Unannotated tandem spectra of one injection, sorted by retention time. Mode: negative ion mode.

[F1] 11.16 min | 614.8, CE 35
478.9 (593); 531.1 (1940); 546.9 (2413); 559.2 (203); 560.8 (585); 578.9 (5068); 579.9 (1095); 596.8 (9999); 598.1 (1221); 605.9 (499)

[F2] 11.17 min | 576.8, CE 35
460.9 (2031); 478.8 (9999); 522.9 (264); 531.1 (415); 540.9 (3000); 558.8 (7646)

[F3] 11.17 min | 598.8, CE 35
501.0 (399); 544.9 (659); 562.8 (4592); 580.8 (9999)

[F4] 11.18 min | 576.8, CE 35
460.9 (1977); 479.0 (9999); 522.9 (253); 531.0 (483); 540.9 (2442); 558.8 (7499)

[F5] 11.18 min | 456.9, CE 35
389.1 (402); 421.0 (3452); 438.8 (9999)

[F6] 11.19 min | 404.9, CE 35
225.0 (334); 324.9 (258); 334.2 (632); 336.2 (325); 344.9 (2793); 346.8 (359); 359.0 (1953); 376.1 (513); 385.0 (374); 386.9 (9999); 388.1 (732); 404.9 (742)

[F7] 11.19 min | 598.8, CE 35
501.0 (290); 544.8 (509); 562.9 (4682); 580.9 (9999)

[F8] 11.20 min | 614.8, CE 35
499.1 (216); 531.1 (892); 547.0 (1964); 560.9 (1049); 569.1 (388); 579.0 (4089); 579.9 (690); 586.0 (298); 596.8 (9999); 597.9 (633); 605.8 (259); 606.5 (266)

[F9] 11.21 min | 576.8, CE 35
460.8 (1869); 478.9 (9999); 522.9 (256); 531.2 (415); 540.9 (2671); 558.8 (7748)

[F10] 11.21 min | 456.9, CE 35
389.1 (435); 420.9 (3274); 438.9 (9999)

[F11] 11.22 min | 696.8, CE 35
580.8 (1164); 598.8 (9999); 612.8 (221); 628.7 (255); 647.8 (409); 650.8 (210); 660.8 (334); 678.8 (1776)

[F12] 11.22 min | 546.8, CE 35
448.1 (762); 455.0 (391); 463.0 (1020); 477.2 (363); 479.1 (1121); 486.9 (979); 500.8 (1858); 508.9 (927); 510.3 (378); 510.9 (556); 526.7 (510); 527.9 (2340); 528.9 (9999); 536.8 (454)

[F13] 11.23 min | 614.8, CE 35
478.9 (463); 516.8 (366); 531.1 (3161); 544.6 (911); 546.2 (496); 547.1 (3894); 560.9 (657); 568.1 (394); 568.9 (1272); 578.9 (4848); 579.9 (1373); 596.8 (9999); 598.1 (1930); 605.9 (612)

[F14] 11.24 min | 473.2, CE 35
154.0 (742); 162.9 (241); 225.1 (9999); 427.0 (427); 437.0 (278); 455.0 (1100)

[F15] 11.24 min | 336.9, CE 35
279.1 (456); 300.9 (666); 319.0 (9999)

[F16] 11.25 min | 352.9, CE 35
225.2 (980); 237.0 (231); 239.9 (221); 278.9 (1716); 284.0 (481); 285.0 (955); 294.8 (402); 306.9 (9999); 308.8 (306); 327.0 (243); 334.9 (8471)

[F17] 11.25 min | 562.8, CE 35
453.2 (331); 476.8 (272); 478.8 (1097); 486.8 (635); 490.0 (334); 495.0 (497); 495.8 (314); 502.9 (640); 504.9 (3488); 505.9 (918); 516.9 (489); 525.1 (282); 526.9 (525); 544.8 (9999)

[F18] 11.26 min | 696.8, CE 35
545.0 (685); 580.8 (923); 598.8 (9999); 610.9 (1027); 612.9 (3818); 628.8 (8280); 638.0 (931); 646.5 (1215); 650.9 (6201); 658.7 (2303); 659.5 (1019); 660.7 (7841); 673.9 (1013); 678.8 (7079)

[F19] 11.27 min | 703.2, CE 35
634.8 (654); 656.9 (924); 664.7 (227); 665.3 (564); 667.2 (9999); 684.9 (305)

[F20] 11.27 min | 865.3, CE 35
485.2 (262); 829.4 (9999)

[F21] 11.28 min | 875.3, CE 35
790.8 (1716); 799.6 (410); 801.9 (377); 806.8 (5278); 808.2 (296); 814.7 (743); 816.8 (1413); 828.7 (9999); 837.1 (2546); 838.8 (3283); 841.8 (499); 851.8 (2168); 855.4 (720); 856.7 (3847)

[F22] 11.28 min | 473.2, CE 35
154.0 (665); 225.1 (9999); 404.9 (465); 434.9 (384); 436.9 (388); 455.1 (256)

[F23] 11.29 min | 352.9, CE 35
211.8 (207); 225.1 (205); 234.9 (2785); 236.9 (2197); 278.9 (1489); 292.8 (3288); 294.9 (9999); 334.9 (615)

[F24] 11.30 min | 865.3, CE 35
780.8 (214); 798.7 (293); 804.5 (212); 806.6 (212); 826.9 (420); 829.4 (9999); 846.7 (408)

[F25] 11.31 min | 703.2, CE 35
634.7 (415); 656.9 (609); 665.1 (336); 667.3 (9999)

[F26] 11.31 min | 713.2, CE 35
487.0 (689); 576.7 (749); 596.9 (627); 644.8 (9999); 645.8 (790); 652.8 (983); 654.8 (4555); 655.7 (762); 666.9 (2566); 672.6 (1035); 675.1 (765); 677.1 (835); 694.9 (1468); 695.9 (978)

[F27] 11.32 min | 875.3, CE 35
738.5 (3676); 748.5 (1310); 758.7 (1432); 790.5 (1703); 800.6 (1367); 806.5 (5497); 816.8 (4470); 817.8 (1213); 828.8 (6752); 836.9 (2466); 838.8 (9999); 851.8 (1595); 856.0 (1485); 856.8 (1882)

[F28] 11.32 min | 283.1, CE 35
225.1 (9999); 236.8 (207)

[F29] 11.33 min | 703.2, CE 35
566.7 (225); 634.7 (425); 644.8 (372); 656.8 (1291); 664.7 (278); 666.7 (1100); 667.3 (9999)

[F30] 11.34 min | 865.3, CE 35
558.7 (331); 748.5 (261); 806.6 (329); 829.3 (9999)

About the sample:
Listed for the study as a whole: food metagenome, blank sample
Instrument: LTQ-FT (Thermo Fisher Scientific)
This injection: food: Pork hum; organism: food metagenome
Dataset: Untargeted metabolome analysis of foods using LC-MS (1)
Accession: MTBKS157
